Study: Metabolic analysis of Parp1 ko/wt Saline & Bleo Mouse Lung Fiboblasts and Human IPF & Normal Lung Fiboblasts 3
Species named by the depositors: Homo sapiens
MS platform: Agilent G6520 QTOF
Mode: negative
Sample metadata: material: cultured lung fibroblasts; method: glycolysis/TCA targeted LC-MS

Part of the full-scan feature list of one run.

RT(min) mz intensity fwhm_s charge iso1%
29.85 211.932 5.1e2 18 - -
29.85 423.088 4.6e2 8 - -
29.87 174.953 9.8e2 12 - -
29.87 272.880 4.9e2 11 - -
29.88 287.909 4.9e2 40 - -
29.90 978.976 9.7e2 103 - -
29.90 999.017 6.1e2 46 - -
29.92 417.069 7.6e2 17 - -
29.92 968.994 7.4e2 19 - -
29.92 709.941 5.5e2 42 - -
29.93 116.969 9.2e2 19 - -
29.96 174.989 7.6e2 13 - -
29.96 1008.012 7.2e2 9 - -
29.96 305.022 6.5e2 8 - -
29.96 1036.061 5.4e2 56 - -
29.98 299.004 8.3e2 23 - -
29.98 969.003 8.2e2 16 - -
29.98 121.035 7.8e2 22 - -
29.98 725.512 7.3e2 10 - -
29.98 1063.019 5.6e2 19 - -
29.98 387.015 5.6e2 19 - -
29.98 989.019 5.5e2 5 - -
29.98 347.009 5.2e2 38 - -
29.98 449.101 5.0e2 11 - -
29.98 180.999 4.6e2 8 - -
30.00 263.053 1.0e3 27 - -
30.00 233.923 9.3e2 41 - -
30.00 882.026 4.9e2 23 - -
30.01 186.973 5.4e2 15 - -
30.01 884.016 5.3e2 7 - -
30.01 882.013 5.0e2 31 - -
30.01 593.975 4.7e2 36 - -
30.03 177.041 6.9e2 15 - -
30.03 345.088 4.8e2 27 - -
30.05 1043.032 4.9e2 17 - -
30.05 380.984 4.7e2 8 - -
30.06 151.054 6.8e2 22 - -
30.06 279.231 6.2e2 18 - -
30.06 981.703 4.6e2 8 - -
30.08 269.244 7.4e2 8 - -
30.08 262.063 6.3e2 42 - -
30.08 436.086 4.6e2 6 - -
30.10 435.085 9.2e2 7 - -
30.10 272.878 5.8e2 8 - -
30.10 603.951 5.6e2 12 - -
30.10 192.959 4.9e2 15 - -
30.11 978.976 1.0e3 65 - -
30.11 1007.999 9.9e2 121 - -
30.11 176.988 9.4e2 38 - -
30.11 233.922 8.0e2 20 - -
30.11 858.978 6.7e2 26 - -
30.11 481.962 6.3e2 11 - -
30.11 305.245 4.6e2 13 - -
30.13 248.042 1.0e3 21 - -
30.15 274.049 7.2e2 9 - -
30.15 234.922 6.7e2 35 - -
30.15 271.084 5.5e2 33 - -
30.18 173.957 1.0e3 35 - -
30.18 150.932 8.6e2 24 - -
30.18 174.989 7.5e2 11 - -
30.18 269.247 6.5e2 9 - -
30.18 209.070 5.0e2 8 - -
30.20 154.997 4.9e2 9 - -
30.21 177.036 5.7e2 8 - -
30.23 325.182 8.5e2 38 - -
30.23 693.972 8.3e2 28 - -
30.23 314.905 6.8e2 21 - -
30.23 725.524 6.0e2 14 - -
30.23 113.020 5.6e2 24 - -
30.23 151.052 5.2e2 11 - -
30.23 380.980 5.0e2 9 - -
30.25 336.900 8.9e2 10 - -
30.25 136.892 7.8e2 32 - -
30.25 223.019 7.7e2 39 - -
30.25 211.064 5.2e2 11 - -
30.25 305.240 4.7e2 4 - -
30.26 174.985 7.1e2 10 - -
30.26 92.926 5.7e2 6 - -
30.26 297.247 5.4e2 10 - -
30.28 174.954 8.7e2 43 - -
30.28 186.971 5.1e2 12 - -
30.30 195.036 6.3e2 5 - -
30.30 257.926 5.9e2 22 - -
30.31 274.055 8.7e2 10 - -
30.31 332.917 7.0e2 12 - -
30.31 152.933 6.0e2 50 - -
30.33 305.016 9.8e2 9 - -
30.33 272.884 6.3e2 45 - -
30.33 181.001 5.8e2 11 - -
30.33 1005.007 4.6e2 59 - -
30.35 435.081 8.5e2 17 - -
30.35 994.024 6.3e2 39 - -
30.35 309.172 5.3e2 8 - -
30.36 253.217 1.1e3 65 - -
30.36 969.002 6.7e2 9 - -
30.36 999.017 6.4e2 60 - -
30.36 249.974 6.1e2 37 - -
30.38 265.150 8.5e2 7 - -
30.38 910.007 5.0e2 12 - -
30.40 195.030 4.6e2 7 - -
